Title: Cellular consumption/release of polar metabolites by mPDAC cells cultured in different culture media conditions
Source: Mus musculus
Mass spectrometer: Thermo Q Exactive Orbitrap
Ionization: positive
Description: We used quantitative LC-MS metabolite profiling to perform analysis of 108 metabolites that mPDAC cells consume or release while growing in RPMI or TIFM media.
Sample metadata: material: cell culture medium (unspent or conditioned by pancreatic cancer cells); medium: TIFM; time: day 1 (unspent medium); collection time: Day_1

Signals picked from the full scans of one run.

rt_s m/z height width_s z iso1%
228 142.123 6.2e4 17 - -
228 120.056 5.2e4 67 - -
229 151.053 7.7e4 11 - -
229 131.017 5.7e4 11 - -
230 147.077 7.5e4 29 - -
230 129.139 4.8e4 42 - -
231 342.172 5.1e4 11 - -
231 147.095 4.6e4 13 - -
231 224.134 3.9e4 16 - -
231 637.994 3.8e4 15 - -
232 252.110 1.4e5 15 - -
232 176.038 1.1e5 15 - -
232 212.170 4.2e4 15 - -
234 140.048 4.2e4 9 - -
235 282.192 1.6e5 23 - -
236 190.072 5.4e4 13 - -
236 330.203 4.9e4 78 - -
236 226.076 4.6e4 10 - -
236 185.072 4.2e4 15 - -
237 207.107 1.2e5 18 - -
237 133.107 9.4e4 13 - -
237 187.112 9.0e4 13 - -
237 164.113 4.4e4 45 - -
238 180.124 1.2e5 18 - -
238 159.087 7.6e4 11 - -
238 380.088 5.9e4 16 - -
240 244.168 1.1e5 16 - -
240 89.079 4.8e4 72 - -
242 224.092 4.1e4 22 - -
243 247.075 1.1e5 15 - -
243 147.086 8.3e4 13 - -
243 233.093 4.9e4 15 - -
243 164.102 4.3e4 29 - -
245 278.155 3.8e4 11 - -
246 160.097 4.1e5 15 - -
246 152.071 3.5e5 12 1 9
246 245.069 9.6e4 15 - -
246 194.104 7.9e4 16 - -
246 134.060 6.2e4 13 - -
246 325.228 4.6e4 39 - -
247 290.117 2.6e5 15 - -
247 221.142 6.7e4 34 - -
249 121.040 3.3e5 13 1 7
249 119.072 1.2e5 22 - -
249 163.090 7.3e4 27 - -
251 128.082 7.2e4 13 - -
251 318.196 4.4e4 18 - -
252 192.135 8.2e4 13 - -
252 195.077 4.9e4 16 - -
252 269.139 4.7e4 18 - -
252 212.106 3.8e4 10 - -
252 168.066 3.7e4 15 - -
254 258.147 4.8e4 12 - -
255 165.105 1.8e5 13 - -
255 205.091 7.2e4 16 - -
257 216.160 8.1e4 34 - -
257 298.129 5.0e4 17 - -
257 540.537 4.0e4 40 - -
258 217.098 4.7e4 11 - -
258 130.061 4.0e4 5 - -
258 413.267 3.9e4 75 - -
259 302.148 1.3e5 42 - -
259 176.093 9.9e4 25 - -
259 245.125 9.2e4 17 - -
259 240.192 8.6e4 21 - -
259 195.116 6.3e4 13 - -
259 124.040 6.1e4 15 - -
259 181.140 4.9e4 10 - -
259 191.104 4.4e4 17 - -
260 74.097 9.3e5 64 - -
260 77.070 9.7e4 16 - -
260 405.201 6.8e4 74 - -
260 353.267 6.6e4 59 - -
260 212.105 5.5e4 8 - -
260 360.324 5.0e4 49 - -
260 198.026 4.8e4 12 - -
260 154.062 4.7e4 17 - -
260 120.066 4.2e4 57 - -
262 209.103 2.9e5 16 - -
262 113.035 1.8e5 11 - -
262 136.043 1.2e5 55 - -
262 156.999 8.3e4 12 - -
262 381.299 7.1e4 51 - -
262 216.067 6.9e4 17 - -
262 275.104 6.6e4 13 - -
262 247.124 6.4e4 16 - -
262 200.092 4.4e4 19 - -
262 213.095 4.2e4 42 - -
263 147.081 6.3e4 82 - -
263 104.075 5.9e4 39 - -
263 171.138 5.5e4 84 - -
263 250.052 4.3e4 19 - -
263 332.244 4.1e4 15 - -
263 212.165 3.7e4 58 - -
264 226.129 3.1e5 16 - -
264 156.088 1.6e5 13 - -
264 262.125 8.9e4 18 - -
264 315.159 6.0e4 18 - -
264 212.085 5.9e4 38 - -
264 202.108 3.9e4 51 - -
264 827.730 3.8e4 19 - -
265 231.085 7.7e4 16 - -
265 226.149 5.3e4 12 - -
265 367.246 4.1e4 63 - -
266 319.052 8.0e4 10 - -
266 494.212 6.3e4 15 - -
266 326.197 4.7e4 70 - -
266 281.170 4.1e4 79 - -
266 398.233 3.9e4 50 - -
266 248.051 3.8e4 10 - -
268 207.025 2.1e5 13 - -
268 283.137 1.2e5 16 - -
268 161.097 7.0e4 85 - -
268 198.135 5.2e4 22 - -
268 638.004 4.5e4 19 - -
268 830.748 3.7e4 19 - -
269 219.135 1.8e5 16 - -
269 283.140 1.6e5 16 - -
269 281.202 1.2e5 22 - -
269 205.074 9.0e4 17 - -
269 356.373 8.1e4 87 - -
270 206.082 2.0e5 15 - -
270 237.137 1.1e5 11 - -
270 283.103 5.7e4 17 - -
270 309.120 3.7e4 16 - -
271 323.176 1.1e5 16 - -
271 145.061 5.6e4 18 - -
271 277.135 4.4e4 11 - -
271 133.064 4.1e4 13 - -
271 247.017 3.7e4 8 - -
272 181.109 7.6e5 15 1 3
272 282.127 6.2e5 17 - -
272 387.097 2.2e5 17 - -
272 328.131 1.3e5 18 - -
272 130.066 9.7e4 17 - -
272 70.780 8.0e4 13 - -
272 281.124 7.2e4 16 - -
272 130.062 6.0e4 40 - -
272 378.072 5.4e4 13 - -
272 145.067 5.2e4 16 - -
274 278.138 5.0e5 18 - -
274 163.098 8.5e4 15 - -
274 386.101 6.5e4 17 - -
274 281.116 6.3e4 18 - -
274 103.087 4.7e4 82 - -
274 638.016 4.0e4 15 - -
274 405.108 4.0e4 13 - -
274 465.075 3.7e4 15 - -
275 177.124 9.0e4 19 - -
275 156.102 5.5e4 39 - -
275 264.145 5.3e4 19 - -
275 75.100 4.7e4 82 - -
275 284.198 4.5e4 55 - -
275 243.135 4.5e4 36 - -
275 102.092 4.2e4 18 - -
275 167.093 4.1e4 25 - -
276 183.116 5.8e4 17 - -
276 268.151 5.1e4 18 - -
276 132.066 4.1e4 80 - -
277 232.155 2.4e5 27 - -
277 452.396 7.1e4 64 - -
277 174.113 6.8e4 21 - -
277 364.343 4.4e4 30 - -
280 178.108 1.9e5 16 - -
282 282.167 1.2e5 16 - -
282 177.116 3.9e4 13 - -
283 185.105 4.8e4 13 - -
285 166.090 3.7e5 13 - -
285 156.077 1.3e5 87 - -
285 268.143 1.1e5 15 - -
286 250.140 1.3e5 16 - -
286 159.498 4.7e4 13 - -
287 104.067 5.7e4 75 - -
288 142.086 1.0e5 21 - -
288 327.125 9.6e4 18 - -
289 115.087 1.8e5 15 - -
289 148.118 8.6e4 86 - -
289 119.100 4.5e4 13 - -
289 187.108 4.4e4 67 - -
291 324.126 1.9e5 18 - -
291 162.105 1.5e5 15 - -
291 182.106 1.4e5 15 - -
291 141.075 1.3e5 10 - -
291 175.145 3.9e4 11 - -
292 142.076 3.3e5 15 - -
292 141.073 1.6e5 11 - -
292 141.096 6.6e4 10 - -
292 173.129 6.1e4 45 - -
292 162.097 5.4e4 27 - -
292 326.127 5.2e4 16 - -
292 196.066 4.3e4 11 - -
292 141.062 3.9e4 16 - -
292 190.958 3.8e4 28 - -
293 140.076 6.7e5 16 - -
293 141.073 1.6e5 13 - -
293 141.084 1.3e5 13 - -
293 164.121 9.7e4 17 - -
294 141.085 1.6e5 13 - -
295 168.077 4.8e4 73 - -
295 216.124 4.1e4 23 - -
297 134.027 4.1e5 13 - -
297 158.118 6.5e4 18 - -
297 141.094 4.2e4 13 - -
298 206.123 2.0e5 16 - -
298 322.911 8.9e4 29 - -
298 146.082 6.5e4 55 - -
298 179.113 4.6e4 7 - -
299 181.109 9.7e5 14 - -
299 210.134 6.9e5 14 - -
299 158.093 9.5e4 20 - -
299 318.228 7.6e4 11 - -
299 392.289 7.0e4 21 - -
299 244.141 5.7e4 12 - -
299 238.156 3.8e4 78 - -
300 258.171 1.1e5 13 - -
300 170.129 6.2e4 23 - -
300 217.119 5.2e4 6 - -
301 82.048 8.7e4 11 - -
301 570.459 7.9e4 24 - -
301 142.134 7.7e4 18 - -
303 74.097 9.4e5 38 - -
303 168.069 8.8e4 86 - -
303 135.067 7.8e4 7 - -
303 540.449 7.4e4 6 - -
304 114.055 9.2e5 13 - -
304 114.060 4.8e5 11 - -
304 128.954 4.0e5 123 - -
304 144.102 1.3e5 105 - -
304 211.138 1.3e5 25 - -
304 350.420 1.0e5 6 - -
304 129.103 9.5e4 8 - -
304 156.139 8.5e4 13 - -
304 220.134 8.4e4 14 - -
305 246.243 1.2e5 36 - -
305 648.463 9.8e4 37 - -
305 85.201 8.9e4 19 - -
305 74.217 8.3e4 14 - -
305 85.051 7.9e4 10 - -
306 114.050 4.0e5 7 - -
306 119.090 3.9e5 24 - -
306 159.499 3.0e5 16 - -
306 91.113 2.5e5 35 - -
306 865.320 2.0e5 13 - -
306 680.480 1.3e5 44 - -
306 468.391 1.3e5 20 - -
306 152.023 1.2e5 18 - -
306 168.776 1.1e5 18 - -
306 136.105 1.1e5 16 - -
306 179.950 7.6e4 21 - -
307 155.093 7.1e5 17 - -
307 341.002 1.6e5 11 - -
307 335.023 1.5e5 8 - -
307 523.466 1.5e5 12 - -
307 290.270 1.4e5 42 - -
307 384.587 1.2e5 31 - -
307 264.963 1.1e5 14 - -
307 173.116 9.8e4 18 - -
307 340.816 9.1e4 11 - -
307 158.611 9.0e4 21 - -
307 94.785 8.5e4 19 - -
307 108.151 8.5e4 21 - -
307 93.019 6.7e4 14 - -
307 82.284 6.3e4 8 - -
309 118.082 8.7e5 10 - -
309 451.402 7.2e5 20 1 34
309 352.199 6.8e5 21 - -
309 325.155 2.9e5 26 - -
309 424.004 2.7e5 10 - -
309 177.075 2.1e5 13 - -
309 528.272 2.0e5 14 - -
309 159.442 1.7e5 13 - -
309 454.421 1.6e5 16 - -
309 350.415 1.5e5 16 - -
309 355.218 1.4e5 19 - -
309 94.053 1.3e5 11 - -
309 662.498 1.3e5 12 - -
309 250.889 1.3e5 17 - -
309 469.810 1.2e5 10 - -
309 99.043 1.2e5 18 - -
309 662.521 1.1e5 7 - -
309 89.217 1.0e5 11 - -
309 130.864 1.0e5 16 - -
309 144.157 9.6e4 30 - -
309 408.369 9.4e4 38 - -
309 176.484 9.4e4 12 - -
309 152.945 9.3e4 16 - -
309 90.458 8.4e4 14 - -
309 81.562 8.3e4 16 - -
309 256.176 8.2e4 13 - -
309 201.665 7.9e4 21 - -
309 72.399 7.8e4 10 - -
309 74.213 7.8e4 14 - -
310 99.056 4.5e5 67 - -
310 89.090 2.5e5 14 - -
310 159.501 2.5e5 13 - -
310 90.092 1.8e5 66 - -
310 158.031 1.6e5 17 - -
310 229.200 1.4e5 128 - -
310 229.139 1.4e5 6 - -
310 437.018 1.3e5 8 - -
310 294.446 1.2e5 30 - -
310 271.362 1.2e5 8 - -
310 506.439 1.1e5 10 - -
310 197.555 1.1e5 19 - -
310 237.908 1.1e5 21 - -
310 192.273 1.1e5 13 - -
310 221.040 1.1e5 16 - -
310 301.950 1.1e5 17 - -
310 109.254 1.0e5 14 - -
310 256.782 1.0e5 17 - -
310 211.764 9.8e4 17 - -
310 411.558 9.4e4 12 - -
310 121.901 9.3e4 7 - -
310 74.852 9.2e4 14 - -
310 149.337 9.2e4 17 - -
310 205.905 9.1e4 26 - -
310 75.486 8.9e4 17 - -
310 82.647 8.6e4 14 - -
310 97.534 8.5e4 13 - -
310 688.074 8.5e4 11 - -
310 260.801 8.2e4 8 - -
310 71.804 8.0e4 13 - -
310 87.603 7.9e4 12 - -
310 590.324 6.8e4 14 - -
310 74.220 6.7e4 12 - -
310 98.002 6.6e4 17 - -
311 231.142 3.3e5 12 - -
311 139.067 2.9e5 13 - -
311 638.018 2.8e5 12 - -
311 249.108 2.3e5 12 - -
311 342.208 2.2e5 13 - -
311 336.196 2.1e5 16 - -
311 526.433 1.6e5 33 - -
311 92.482 1.3e5 18 - -
311 300.202 1.3e5 7 - -
311 188.444 1.1e5 17 - -
311 352.322 1.1e5 58 - -
311 416.216 1.1e5 48 - -
311 113.241 1.1e5 12 - -
311 287.219 1.0e5 16 - -
311 162.562 9.8e4 29 - -
311 309.152 9.8e4 20 - -
311 504.345 9.8e4 16 - -
311 312.402 9.8e4 16 - -
311 106.000 9.7e4 13 - -
311 133.820 9.3e4 8 - -
311 85.261 8.8e4 14 - -
311 86.420 8.6e4 17 - -
311 111.163 8.2e4 16 - -
311 227.563 7.8e4 12 - -
311 88.810 7.3e4 26 - -
312 202.108 6.9e5 20 - -
312 117.090 5.7e5 14 - -
312 218.176 3.5e5 16 - -
312 184.097 3.4e5 13 - -
312 159.504 2.8e5 12 - -
312 228.145 2.3e5 19 - -
312 246.115 1.8e5 13 - -
312 700.628 1.5e5 100 - -
312 154.045 1.5e5 55 - -
312 112.087 1.3e5 18 - -
312 322.911 9.4e4 8 - -
312 161.097 8.8e4 38 - -
312 171.138 8.4e4 21 - -
312 165.625 8.3e4 24 - -
312 169.843 8.2e4 14 - -
312 73.611 7.9e4 19 - -
312 104.427 7.8e4 29 - -
312 88.781 7.1e4 12 - -
313 242.101 6.7e5 26 - -
313 228.173 5.8e5 16 - -
313 183.116 3.5e5 18 - -
313 218.139 2.2e5 14 - -
313 199.181 2.0e5 73 - -
313 158.112 1.8e5 14 - -
313 332.186 1.6e5 93 - -
313 482.407 1.5e5 39 - -
313 90.055 1.1e5 35 - -
313 149.024 8.9e4 25 - -
315 310.311 1.9e5 12 - -
315 208.128 1.2e5 33 - -
315 407.266 1.2e5 14 - -
315 99.431 9.9e4 18 - -
315 586.853 8.2e4 12 - -
315 344.229 8.1e4 27 - -
315 79.115 7.9e4 5 - -
315 247.167 7.6e4 31 - -
316 277.200 2.2e5 45 - -
316 324.092 1.7e5 20 - -
316 353.202 1.4e5 17 - -
316 177.069 1.3e5 31 - -
316 213.114 8.3e4 11 - -
316 294.449 6.4e4 10 - -
317 424.001 1.8e5 4 - -
317 115.123 1.4e5 26 - -
317 188.440 9.5e4 6 - -
317 108.069 9.0e4 18 - -
318 358.155 1.7e5 8 - -
318 100.112 1.5e5 100 - -
318 243.104 9.4e4 11 - -
